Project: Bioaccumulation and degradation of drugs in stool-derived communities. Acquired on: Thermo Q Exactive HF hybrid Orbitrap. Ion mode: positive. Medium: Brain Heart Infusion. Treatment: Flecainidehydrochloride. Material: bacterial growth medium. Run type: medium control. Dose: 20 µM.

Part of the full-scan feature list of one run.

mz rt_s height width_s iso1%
144.9822 20 1.7e8 1 4
214.0897 20 1.4e8 1 11
113.9639 20 3.2e7 2 2
287.8890 20 3.1e7 2 6
114.0916 20 1.6e7 1 6
103.9559 20 1.6e7 1 -
121.9663 20 1.4e7 1 -
105.9541 20 7.0e6 1 -
123.9645 20 6.3e6 1 -
139.9634 20 6.1e6 2 2
159.9693 21 2.4e7 2 -
305.8995 21 1.1e7 2 7
182.9852 21 1.1e8 7 5
328.9156 21 2.0e7 3 11
163.1330 21 7.1e6 13 9
180.9899 21 6.6e6 7 -
186.9810 21 6.2e6 6 -
139.9879 21 5.4e6 6 4
589.3972 22 1.4e7 2 37
110.0203 22 1.4e7 5 -
138.9954 22 9.9e6 7 -
560.2557 22 8.7e6 2 27
385.2456 23 4.6e7 2 21
515.1980 23 3.5e7 2 24
415.1453 23 1.7e7 2 -
569.4061 23 5.8e6 2 41
431.2093 24 6.0e6 2 -
211.0867 24 5.2e6 2 -
199.1126 25 1.4e7 2 -
390.3214 25 8.1e6 2 -
432.2381 25 2.1e7 2 24
123.0918 25 1.9e7 2 7
137.1074 25 1.8e7 2 9
362.2902 25 7.1e6 2 -
460.2695 25 5.8e6 2 -
149.1172 25 5.3e6 2 -
109.0763 25 8.4e7 2 7
461.2944 25 5.1e6 2 30
415.1449 26 2.0e9 2 19
211.1441 26 9.2e7 2 11
141.9587 26 3.1e7 4 -
110.0203 26 2.6e7 2 -
103.7846 26 2.3e7 2 -
328.9154 26 2.0e7 2 11
98.5123 26 1.8e7 1 -
352.0953 26 1.7e7 2 15
287.8887 26 1.3e7 2 8
345.0533 26 9.9e6 3 17
84.0812 26 9.2e6 2 -
111.0919 26 7.3e6 2 -
60.0449 26 6.9e6 3 -
305.8993 26 6.2e6 2 -
167.1179 26 5.3e6 3 -
193.1699 26 5.0e6 2 -
301.0293 26 4.9e6 2 -
154.9903 26 4.9e6 7 -
197.1286 26 3.4e7 7 11
265.0971 26 5.3e6 2 20
245.1285 27 7.6e7 2 15
105.0372 27 1.2e7 4 -
284.1394 27 5.3e6 3 -
229.1006 27 2.6e7 3 11
152.0707 27 9.2e6 7 -
144.0478 27 7.5e6 5 -
156.1020 27 7.3e6 6 9
165.1024 27 1.5e7 2 9
153.1023 27 1.3e7 6 8
338.0799 27 6.9e6 6 17
329.0254 27 5.1e6 3 12
122.0966 27 4.8e6 3 8
114.0916 28 4.9e6 7 8
142.0864 28 1.1e7 7 7
96.0448 29 7.1e6 5 5
132.1020 30 1.5e7 29 6
241.1549 30 1.2e7 3 14
125.0711 30 5.4e6 8 -
93.0373 31 1.5e7 3 3
110.0203 31 9.2e6 6 -
202.1440 31 7.6e6 2 10
98.5124 31 5.7e6 6 -
139.0867 32 3.4e7 5 8
195.1130 32 1.3e7 3 9
309.0872 32 5.6e6 2 18
79.0217 32 1.4e7 1 8
227.1392 32 9.1e6 3 12
181.0973 32 5.5e6 4 9
86.0605 32 2.3e7 2 4
430.2009 32 1.3e7 2 18
118.0865 33 8.5e6 61 -
114.0552 33 7.6e6 2 5
384.2131 33 5.1e6 2 19
100.0760 33 1.1e8 4 6
219.9726 33 4.7e7 2 4
178.9460 33 1.7e7 3 -
261.1235 33 1.4e7 2 13
361.0482 33 5.4e6 2 16
79.0216 34 1.6e9 1 0
61.0111 34 6.7e6 2 -
126.4943 34 4.8e6 2 -
178.0897 35 4.9e6 3 -
